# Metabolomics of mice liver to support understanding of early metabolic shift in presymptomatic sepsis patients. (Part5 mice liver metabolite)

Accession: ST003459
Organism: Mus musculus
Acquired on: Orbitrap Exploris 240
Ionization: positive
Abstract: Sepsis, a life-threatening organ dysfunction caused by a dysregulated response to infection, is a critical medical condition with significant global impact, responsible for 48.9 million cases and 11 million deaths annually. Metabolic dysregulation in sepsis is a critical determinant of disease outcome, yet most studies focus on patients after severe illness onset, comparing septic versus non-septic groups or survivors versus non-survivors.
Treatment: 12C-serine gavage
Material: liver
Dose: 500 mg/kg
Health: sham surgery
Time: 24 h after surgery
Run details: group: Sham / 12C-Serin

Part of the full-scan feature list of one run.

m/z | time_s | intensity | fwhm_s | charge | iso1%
672.544 | 385 | 4.2e5 | 3 | 3 | 80
163.075 | 385 | 3.8e5 | 3 | - | -
786.845 | 385 | 3.7e5 | 2 | - | -
261.127 | 385 | 3.7e5 | 5 | - | -
672.711 | 385 | 3.6e5 | 3 | - | -
121.084 | 385 | 3.4e5 | 3 | - | -
279.137 | 385 | 2.8e5 | 3 | - | -
507.789 | 385 | 2.8e5 | 3 | - | -
786.644 | 385 | 2.7e5 | 2 | - | -
807.053 | 385 | 2.5e5 | 3 | - | -
807.253 | 385 | 2.1e5 | 3 | - | -
402.234 | 385 | 6.2e5 | 3 | 1 | 22
301.119 | 385 | 5.5e5 | 3 | - | -
512.944 | 385 | 2.9e5 | 3 | 3 | 82
741.923 | 385 | 2.8e5 | 3 | - | -
532.282 | 385 | 2.1e5 | 5 | 2 | 89
742.174 | 385 | 2.1e5 | 3 | - | -
328.128 | 385 | 2.0e5 | 4 | - | -
278.233 | 385 | 1.4e5 | 3 | - | -
524.598 | 386 | 9.5e5 | 3 | 3 | 88
418.753 | 386 | 7.4e5 | 3 | - | -
482.765 | 386 | 6.9e5 | 3 | 2 | 53
691.865 | 386 | 4.4e5 | 3 | 2 | 71
366.202 | 386 | 2.7e5 | 5 | - | -
461.579 | 386 | 2.1e5 | 3 | - | -
703.380 | 386 | 1.8e5 | 3 | - | -
180.065 | 387 | 1.0e6 | 3 | - | -
105.033 | 387 | 9.7e5 | 3 | - | -
632.011 | 387 | 5.9e5 | 3 | 3 | 121
564.344 | 387 | 5.8e5 | 3 | 3 | 82
701.912 | 387 | 5.5e5 | 3 | 2 | 64
742.421 | 387 | 4.8e5 | 3 | - | -
780.947 | 387 | 4.4e5 | 3 | 2 | 92
491.254 | 387 | 3.7e5 | 3 | 2 | 38
371.714 | 387 | 3.3e5 | 3 | - | -
202.047 | 387 | 3.2e5 | 3 | - | -
703.128 | 387 | 3.1e5 | 3 | - | -
786.394 | 387 | 2.8e5 | 4 | 2 | 108
778.928 | 387 | 2.3e5 | 3 | - | -
641.001 | 387 | 2.3e5 | 3 | 3 | 152
474.511 | 387 | 2.1e5 | 3 | - | -
474.261 | 387 | 2.1e5 | 3 | - | -
202.107 | 387 | 7.8e5 | 3 | - | -
724.380 | 387 | 6.9e5 | 3 | 2 | 53
281.150 | 387 | 6.1e5 | 3 | - | -
613.331 | 387 | 5.9e5 | 5 | 2 | 58
724.631 | 387 | 5.8e5 | 3 | - | -
216.123 | 387 | 5.8e5 | 3 | - | -
272.089 | 387 | 5.0e5 | 3 | - | -
529.269 | 387 | 4.6e5 | 3 | 3 | 93
686.390 | 387 | 3.7e5 | 3 | 2 | 96
390.203 | 387 | 2.6e5 | 3 | - | -
779.178 | 387 | 2.5e5 | 3 | - | -
202.180 | 387 | 2.5e5 | 3 | - | -
595.729 | 387 | 2.5e5 | 3 | - | -
557.322 | 387 | 2.4e5 | 3 | - | -
596.131 | 387 | 2.2e5 | 3 | - | -
596.332 | 387 | 2.1e5 | 3 | - | -
589.984 | 387 | 2.1e5 | 3 | - | -
423.509 | 387 | 1.9e5 | 3 | - | -
76.039 | 387 | 1.8e5 | 3 | - | -
793.398 | 387 | 1.8e5 | 3 | 2 | 93
160.097 | 387 | 1.5e5 | 3 | - | -
795.401 | 387 | 1.5e5 | 3 | - | -
507.228 | 387 | 1.4e5 | 3 | - | -
683.361 | 387 | 1.4e5 | 3 | - | -
531.803 | 387 | 1.4e5 | 5 | - | -
332.218 | 388 | 1.3e6 | 3 | - | -
678.110 | 388 | 1.2e6 | 3 | 2 | 49
733.902 | 388 | 1.0e6 | 3 | 2 | 84
701.044 | 388 | 6.0e5 | 3 | 3 | 116
706.385 | 388 | 4.9e5 | 3 | 2 | 74
522.794 | 388 | 4.4e5 | 3 | - | -
903.810 | 388 | 3.1e5 | 3 | - | -
354.200 | 388 | 2.9e5 | 3 | - | -
421.256 | 388 | 2.6e5 | 3 | - | -
215.139 | 388 | 2.5e5 | 3 | - | -
316.223 | 388 | 2.5e5 | 3 | - | -
334.140 | 388 | 2.4e5 | 3 | - | -
156.102 | 388 | 2.3e5 | 3 | - | -
583.378 | 388 | 2.3e5 | 5 | 2 | 76
756.397 | 388 | 1.2e5 | 3 | - | -
658.360 | 389 | 1.3e6 | 3 | 2 | 66
249.127 | 389 | 1.2e6 | 3 | - | -
678.360 | 389 | 1.0e6 | 3 | - | -
784.084 | 389 | 9.3e5 | 3 | 3 | 120
677.859 | 389 | 7.4e5 | 3 | - | -
588.565 | 389 | 7.0e5 | 3 | - | -
711.399 | 389 | 6.6e5 | 3 | 2 | 85
298.116 | 389 | 6.0e5 | 3 | - | -
588.315 | 389 | 6.0e5 | 3 | 2 | 83
371.228 | 389 | 5.3e5 | 3 | - | -
86.096 | 389 | 4.8e5 | 3 | - | -
267.168 | 389 | 4.6e5 | 3 | - | -
359.229 | 389 | 3.7e5 | 4 | - | -
611.990 | 389 | 3.5e5 | 3 | 3 | 101
573.817 | 389 | 3.0e5 | 3 | - | -
347.171 | 389 | 2.9e5 | 3 | - | -
695.867 | 389 | 2.6e5 | 3 | - | -
696.120 | 389 | 2.5e5 | 3 | - | -
785.420 | 389 | 1.8e5 | 3 | - | -
710.375 | 389 | 1.8e5 | 3 | - | -
222.149 | 389 | 1.3e5 | 3 | - | -
536.299 | 389 | 7.6e5 | 3 | 2 | 62
117.070 | 389 | 7.4e5 | 4 | - | -
205.083 | 389 | 6.8e5 | 4 | - | -
754.892 | 389 | 4.1e5 | 3 | 2 | 79
259.108 | 389 | 3.9e5 | 3 | - | -
766.401 | 389 | 2.5e5 | 3 | - | -
728.562 | 389 | 2.3e5 | 3 | - | -
633.819 | 389 | 1.9e5 | 3 | - | -
695.396 | 389 | 1.9e5 | 5 | - | -
649.869 | 389 | 1.9e5 | 3 | - | -
592.343 | 389 | 1.9e5 | 3 | - | -
530.320 | 390 | 1.3e6 | 3 | 2 | 69
508.612 | 390 | 1.1e6 | 3 | 3 | 83
378.734 | 390 | 1.0e6 | 3 | 2 | 49
285.124 | 390 | 8.6e5 | 3 | - | -
490.786 | 390 | 7.0e5 | 3 | 2 | 51
420.256 | 390 | 7.0e5 | 3 | - | -
625.843 | 390 | 5.9e5 | 4 | 2 | 50
420.005 | 390 | 5.9e5 | 3 | 2 | 40
492.279 | 390 | 5.6e5 | 3 | - | -
773.908 | 390 | 4.4e5 | 3 | - | -
691.556 | 390 | 3.9e5 | 3 | - | -
417.565 | 390 | 3.7e5 | 3 | - | -
554.644 | 390 | 2.9e5 | 3 | - | -
488.947 | 390 | 2.9e5 | 3 | 3 | 82
385.713 | 390 | 2.8e5 | 3 | - | -
316.127 | 390 | 2.3e5 | 2 | - | -
680.371 | 390 | 1.9e5 | 3 | - | -
555.311 | 390 | 1.7e5 | 4 | - | -
478.319 | 391 | 1.0e6 | 3 | 2 | 62
586.831 | 391 | 6.8e5 | 3 | 2 | 51
317.147 | 391 | 6.7e5 | 3 | - | -
492.818 | 391 | 6.6e5 | 3 | 2 | 51
652.063 | 391 | 3.7e5 | 3 | - | -
565.298 | 391 | 3.6e5 | 3 | - | -
651.812 | 391 | 3.2e5 | 3 | - | -
822.776 | 391 | 3.1e5 | 3 | 3 | 184
726.764 | 391 | 3.0e5 | 3 | 3 | 148
565.049 | 391 | 2.1e5 | 3 | - | -
753.066 | 391 | 1.7e5 | 3 | 3 | 180
414.249 | 391 | 1.6e5 | 3 | - | -
196.096 | 391 | 1.3e5 | 5 | - | -
243.170 | 391 | 1.3e6 | 3 | - | -
387.260 | 391 | 1.0e6 | 5 | - | -
309.145 | 391 | 8.5e5 | 3 | - | -
787.955 | 391 | 8.3e5 | 3 | 2 | 83
789.939 | 391 | 7.2e5 | 3 | 2 | 99
446.260 | 391 | 5.4e5 | 3 | - | -
174.149 | 391 | 5.2e5 | 3 | - | -
166.086 | 391 | 4.7e5 | 3 | - | -
626.811 | 391 | 4.6e5 | 3 | 2 | 61
401.287 | 391 | 4.3e5 | 3 | - | -
72.081 | 391 | 3.7e5 | 3 | - | -
751.178 | 391 | 3.5e5 | 2 | - | -
666.391 | 391 | 3.5e5 | 3 | - | -
750.978 | 391 | 3.4e5 | 3 | - | -
750.777 | 391 | 3.0e5 | 3 | - | -
676.384 | 391 | 2.5e5 | 5 | - | -
577.310 | 391 | 2.4e5 | 3 | - | -
636.545 | 391 | 2.3e5 | 4 | - | -
693.706 | 391 | 2.2e5 | 2 | - | -
409.242 | 391 | 2.1e5 | 5 | - | -
418.210 | 391 | 2.0e5 | 3 | - | -
711.891 | 392 | 7.6e5 | 3 | 2 | 84
484.275 | 392 | 6.1e5 | 3 | 3 | 77
673.358 | 392 | 5.1e5 | 4 | 2 | 62
578.953 | 392 | 4.8e5 | 3 | 3 | 86
579.980 | 392 | 4.6e5 | 3 | 3 | 102
725.910 | 392 | 4.1e5 | 3 | 2 | 100
638.388 | 392 | 2.5e5 | 3 | - | -
869.471 | 392 | 2.1e5 | 3 | - | -
795.431 | 392 | 2.1e5 | 7 | - | -
850.512 | 392 | 2.0e5 | 3 | - | -
755.768 | 392 | 1.7e5 | 3 | - | -
382.245 | 392 | 1.7e5 | 3 | - | -
694.376 | 392 | 1.6e5 | 3 | - | -
714.371 | 392 | 1.3e5 | 3 | - | -
99.044 | 392 | 1.3e5 | 7 | - | -
491.251 | 393 | 1.4e6 | 3 | 1 | 26
765.587 | 393 | 6.2e5 | 3 | - | -
765.386 | 393 | 6.2e5 | 3 | - | -
702.373 | 393 | 6.0e5 | 3 | 2 | 82
765.186 | 393 | 5.7e5 | 3 | - | -
386.719 | 393 | 4.7e5 | 3 | - | -
765.788 | 393 | 3.0e5 | 3 | - | -
682.381 | 393 | 2.7e5 | 3 | - | -
764.986 | 393 | 2.4e5 | 3 | - | -
956.481 | 393 | 2.3e5 | 3 | - | -
681.864 | 393 | 2.2e5 | 3 | - | -
639.352 | 393 | 2.0e5 | 3 | - | -
665.015 | 393 | 2.0e5 | 4 | - | -
683.388 | 393 | 1.9e5 | 3 | - | -
388.184 | 393 | 1.9e5 | 3 | - | -
636.691 | 393 | 1.8e5 | 4 | - | -
956.730 | 393 | 1.6e5 | 3 | - | -
485.327 | 393 | 1.2e6 | 3 | - | -
463.759 | 393 | 1.0e6 | 3 | 2 | 46
503.325 | 393 | 3.7e5 | 3 | - | -
705.385 | 393 | 3.5e5 | 4 | 2 | 71
690.132 | 393 | 3.3e5 | 3 | - | -
372.202 | 393 | 3.3e5 | 3 | - | -
345.213 | 393 | 3.2e5 | 3 | - | -
252.166 | 393 | 3.0e5 | 3 | - | -
634.314 | 393 | 2.8e5 | 2 | 3 | 105
688.404 | 393 | 2.7e5 | 3 | - | -
334.178 | 393 | 2.6e5 | 4 | - | -
501.247 | 393 | 2.0e5 | 7 | - | -
564.333 | 393 | 1.6e5 | 3 | - | -
478.272 | 394 | 8.7e5 | 3 | 2 | 53
364.227 | 394 | 4.0e5 | 3 | - | -
867.690 | 394 | 3.9e5 | 3 | - | -
575.323 | 394 | 3.2e5 | 4 | 2 | 53
781.904 | 394 | 2.1e5 | 3 | - | -
764.460 | 394 | 1.9e5 | 3 | 3 | 167
786.918 | 394 | 1.8e5 | 3 | - | -
594.348 | 394 | 1.6e5 | 4 | - | -
598.356 | 395 | 1.1e6 | 3 | - | -
620.338 | 395 | 1.1e6 | 3 | 1 | 33
578.359 | 395 | 1.1e6 | 3 | 2 | 58
566.297 | 395 | 4.0e5 | 3 | 3 | 75
273.121 | 395 | 3.9e5 | 3 | - | -
223.154 | 395 | 2.2e5 | 5 | - | -
669.342 | 395 | 2.1e5 | 3 | - | -
467.238 | 395 | 1.4e6 | 3 | 2 | 50
383.723 | 395 | 1.2e6 | 3 | 2 | 37
472.325 | 395 | 8.9e5 | 3 | - | -
371.235 | 395 | 6.6e5 | 3 | - | -
689.030 | 395 | 3.2e5 | 3 | 3 | 78
768.190 | 395 | 3.0e5 | 3 | - | -
875.032 | 395 | 3.0e5 | 3 | - | -
769.424 | 395 | 2.9e5 | 3 | - | -
336.226 | 395 | 2.7e5 | 3 | - | -
874.832 | 395 | 2.7e5 | 3 | - | -
652.041 | 395 | 1.9e5 | 3 | - | -
694.721 | 395 | 1.8e5 | 3 | - | -
875.233 | 395 | 1.8e5 | 4 | - | -
797.401 | 396 | 1.5e6 | 3 | - | -
636.348 | 396 | 1.3e6 | 3 | 2 | 61
796.600 | 396 | 1.1e6 | 3 | 1 | 65
664.335 | 396 | 8.5e5 | 3 | - | -
846.468 | 396 | 7.7e5 | 3 | 2 | 98
302.208 | 396 | 6.6e5 | 3 | - | -
742.381 | 396 | 5.6e5 | 3 | - | -
607.369 | 396 | 5.6e5 | 3 | 3 | 101
514.372 | 396 | 4.9e5 | 3 | - | -
664.168 | 396 | 4.5e5 | 3 | 3 | 120
490.287 | 396 | 4.1e5 | 3 | - | -
822.813 | 396 | 4.0e5 | 3 | - | -
497.480 | 396 | 4.0e5 | 3 | 2 | 75
749.427 | 396 | 3.9e5 | 2 | 3 | 103
612.041 | 396 | 3.9e5 | 3 | - | -
324.190 | 396 | 3.6e5 | 3 | - | -
664.000 | 396 | 3.6e5 | 3 | - | -
664.667 | 396 | 3.5e5 | 3 | - | -
542.348 | 396 | 2.8e5 | 3 | - | -
801.396 | 396 | 2.7e5 | 3 | - | -
704.638 | 396 | 2.6e5 | 3 | - | -
801.197 | 396 | 2.2e5 | 3 | - | -
630.328 | 396 | 2.0e5 | 5 | 1 | 48
489.774 | 396 | 1.9e5 | 3 | - | -
775.411 | 396 | 1.6e5 | 3 | 3 | 78
648.332 | 396 | 1.5e5 | 3 | - | -
685.882 | 396 | 1.5e5 | 6 | - | -
807.580 | 396 | 1.5e5 | 4 | - | -
368.161 | 397 | 1.2e6 | 3 | - | -
331.989 | 397 | 9.7e5 | 3 | 3 | 75
336.192 | 397 | 9.3e5 | 3 | - | -
522.340 | 397 | 8.0e5 | 3 | 2 | 60
646.320 | 397 | 7.9e5 | 3 | - | -
433.748 | 397 | 6.5e5 | 3 | 2 | 53
524.004 | 397 | 6.0e5 | 3 | 3 | 82
296.158 | 397 | 5.8e5 | 3 | - | -
358.174 | 397 | 5.8e5 | 3 | - | -
256.166 | 397 | 4.6e5 | 3 | - | -
257.150 | 397 | 4.3e5 | 3 | - | -
497.794 | 397 | 3.8e5 | 3 | - | -
581.335 | 397 | 3.8e5 | 3 | 3 | 124
742.215 | 397 | 3.1e5 | 3 | 3 | 159
801.597 | 397 | 2.6e5 | 3 | - | -
742.716 | 397 | 2.6e5 | 6 | - | -
890.858 | 397 | 2.6e5 | 3 | - | -
503.262 | 397 | 2.5e5 | 3 | - | -
225.160 | 397 | 2.4e5 | 3 | - | -
574.320 | 397 | 2.4e5 | 3 | 2 | 48
938.508 | 397 | 2.0e5 | 3 | - | -
199.126 | 397 | 1.7e5 | 21 | - | -
449.441 | 397 | 1.4e6 | 3 | - | -
449.040 | 397 | 1.3e6 | 3 | - | -
495.330 | 397 | 1.3e6 | 3 | - | -
401.287 | 397 | 1.1e6 | 3 | - | -
580.070 | 397 | 7.6e5 | 3 | 2 | 38
579.819 | 397 | 7.1e5 | 3 | 2 | 66
566.795 | 397 | 7.0e5 | 3 | - | -
449.642 | 397 | 7.0e5 | 2 | - | -
772.757 | 397 | 5.7e5 | 3 | 3 | 120
755.390 | 397 | 5.6e5 | 2 | - | -
566.544 | 397 | 5.2e5 | 3 | 2 | 112
574.779 | 397 | 4.6e5 | 2 | - | -
709.387 | 397 | 4.3e5 | 3 | - | -
586.339 | 397 | 3.9e5 | 3 | 3 | 66
373.281 | 397 | 3.7e5 | 3 | - | -
617.815 | 397 | 2.6e5 | 3 | - | -
755.726 | 397 | 2.5e5 | 3 | - | -
398.231 | 397 | 2.4e5 | 3 | - | -
171.102 | 397 | 2.3e5 | 7 | - | -
187.097 | 397 | 2.3e5 | 3 | - | -
567.296 | 397 | 2.1e5 | 5 | - | -
382.245 | 397 | 1.6e5 | 3 | - | -
807.390 | 397 | 1.6e5 | 3 | - | -
504.613 | 398 | 9.2e5 | 3 | 3 | 73
831.414 | 398 | 8.8e5 | 3 | - | -
831.618 | 398 | 8.4e5 | 3 | - | -
831.218 | 398 | 6.5e5 | 3 | - | -
831.821 | 398 | 6.3e5 | 2 | - | -
527.355 | 398 | 6.1e5 | 3 | - | -
623.842 | 398 | 6.0e5 | 3 | - | -
213.160 | 398 | 4.4e5 | 4 | - | -
831.019 | 398 | 4.0e5 | 2 | 1 | 72
756.917 | 398 | 3.7e5 | 3 | - | -
624.093 | 398 | 3.6e5 | 4 | - | -
612.984 | 398 | 2.9e5 | 3 | - | -
623.592 | 398 | 2.7e5 | 3 | - | -
514.982 | 398 | 2.6e5 | 3 | 3 | 90
568.346 | 398 | 2.5e5 | 3 | - | -
771.064 | 398 | 2.1e5 | 5 | - | -
624.344 | 398 | 2.0e5 | 3 | - | -
201.123 | 398 | 1.6e5 | 4 | - | -
799.804 | 399 | 1.2e6 | 3 | - | -
377.146 | 399 | 1.0e6 | 3 | - | -
799.603 | 399 | 8.1e5 | 3 | - | -
800.004 | 399 | 7.1e5 | 3 | - | -
800.204 | 399 | 6.1e5 | 3 | - | -
607.847 | 399 | 6.0e5 | 2 | 2 | 62
509.285 | 399 | 5.3e5 | 3 | 3 | 86
327.138 | 399 | 5.0e5 | 3 | - | -
799.402 | 399 | 4.9e5 | 3 | - | -
399.128 | 399 | 4.9e5 | 3 | - | -
704.069 | 399 | 3.1e5 | 3 | - | -
603.320 | 399 | 2.9e5 | 3 | - | -
825.414 | 399 | 2.3e5 | 3 | - | -
664.614 | 399 | 2.3e5 | 3 | - | -
573.651 | 399 | 2.1e5 | 3 | - | -
649.686 | 399 | 1.8e5 | 5 | - | -
653.861 | 399 | 1.3e5 | 3 | - | -
294.145 | 399 | 9.4e5 | 3 | - | -
316.127 | 399 | 6.7e5 | 3 | - | -
559.802 | 399 | 6.7e5 | 3 | - | -
318.202 | 399 | 6.6e5 | 3 | - | -
336.138 | 399 | 5.8e5 | 3 | - | -
545.772 | 399 | 5.7e5 | 3 | 2 | 51
665.357 | 399 | 4.8e5 | 3 | - | -
596.329 | 399 | 4.8e5 | 3 | 2 | 47
961.483 | 399 | 4.1e5 | 3 | 2 | 88
899.467 | 399 | 3.9e5 | 3 | 2 | 101
675.387 | 399 | 3.6e5 | 5 | - | -
373.245 | 399 | 3.3e5 | 3 | - | -
607.307 | 399 | 3.1e5 | 3 | - | -
450.237 | 399 | 3.0e5 | 3 | - | -
520.350 | 399 | 2.6e5 | 3 | - | -
867.535 | 399 | 2.5e5 | 3 | - | -
571.339 | 399 | 2.4e5 | 4 | - | -
617.953 | 399 | 2.4e5 | 3 | - | -
769.789 | 399 | 2.1e5 | 3 | - | -
350.206 | 399 | 2.1e5 | 5 | - | -
882.965 | 399 | 2.0e5 | 3 | - | -
705.368 | 399 | 1.7e5 | 3 | - | -
203.139 | 400 | 1.1e6 | 3 | - | -
338.205 | 400 | 1.1e6 | 5 | - | -
225.121 | 400 | 6.4e5 | 3 | - | -
598.991 | 400 | 5.9e5 | 3 | - | -
646.883 | 400 | 5.6e5 | 3 | - | -
604.985 | 400 | 5.0e5 | 3 | 3 | 113
392.218 | 400 | 4.6e5 | 3 | - | -
825.956 | 400 | 4.2e5 | 3 | 2 | 86
766.809 | 400 | 3.6e5 | 3 | - | -
330.239 | 400 | 3.3e5 | 2 | - | -
639.009 | 400 | 3.2e5 | 3 | - | -
658.000 | 400 | 2.7e5 | 3 | 3 | 117
713.034 | 400 | 2.6e5 | 3 | - | -
676.362 | 400 | 2.4e5 | 5 | 3 | 110
639.401 | 401 | 1.4e6 | 3 | 2 | 85
463.751 | 401 | 1.4e6 | 3 | 2 | 41
715.924 | 401 | 1.1e6 | 3 | 2 | 72
741.384 | 401 | 9.7e5 | 3 | 3 | 112
477.619 | 401 | 7.0e5 | 3 | 3 | 74
534.312 | 401 | 4.4e5 | 3 | - | -
828.962 | 401 | 3.8e5 | 3 | - | -
426.937 | 401 | 3.6e5 | 3 | - | -
726.413 | 401 | 3.3e5 | 3 | - | -
611.360 | 401 | 3.2e5 | 4 | 2 | 77
784.404 | 401 | 3.0e5 | 3 | - | -
455.246 | 401 | 2.8e5 | 3 | - | -
601.355 | 401 | 2.6e5 | 4 | - | -
578.282 | 401 | 2.3e5 | 3 | - | -
570.299 | 401 | 2.2e5 | 7 | - | -
346.197 | 401 | 2.0e5 | 6 | - | -
394.198 | 401 | 1.9e5 | 4 | - | -
